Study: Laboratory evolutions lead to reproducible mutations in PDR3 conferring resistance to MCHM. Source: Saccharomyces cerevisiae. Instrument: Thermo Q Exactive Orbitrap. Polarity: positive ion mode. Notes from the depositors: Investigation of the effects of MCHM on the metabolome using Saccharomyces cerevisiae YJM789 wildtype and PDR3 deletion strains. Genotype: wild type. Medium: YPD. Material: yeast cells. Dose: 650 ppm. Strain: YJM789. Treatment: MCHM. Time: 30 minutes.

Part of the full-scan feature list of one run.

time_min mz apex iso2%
0.93 152.071 1.8e5 -
0.93 158.118 1.7e5 -
0.93 194.054 1.6e5 -
0.93 154.038 1.6e5 -
0.93 141.091 9.7e4 -
0.93 151.087 9.0e4 -
0.93 390.212 8.0e4 -
0.93 345.152 7.8e4 -
0.95 172.072 1.6e6 -
0.95 128.082 1.1e6 -
0.95 210.113 6.0e5 -
0.95 194.104 2.1e5 -
0.95 269.150 1.7e5 -
0.95 283.073 1.7e5 -
0.95 186.039 1.7e5 -
0.95 418.146 1.4e5 -
0.95 358.162 1.3e5 -
0.95 268.166 1.3e5 -
0.95 369.225 1.1e5 -
0.95 440.128 9.9e4 -
0.95 453.168 9.7e4 -
0.95 706.437 8.3e4 -
0.95 393.377 7.1e4 -
0.96 164.057 9.2e5 -
0.96 282.120 6.3e5 -
0.96 169.097 5.3e5 -
0.96 247.093 1.9e5 -
0.97 259.093 1.7e6 16
0.97 96.045 7.6e5 -
0.97 205.065 5.1e5 -
0.97 303.057 2.7e5 -
0.97 136.076 1.7e5 -
0.97 299.085 1.3e5 -
0.97 167.082 1.3e5 -
0.97 141.066 1.3e5 -
0.97 198.186 1.1e5 -
0.97 187.072 1.0e5 -
0.97 247.031 8.3e4 -
0.99 217.082 7.6e5 -
0.99 188.128 6.3e5 -
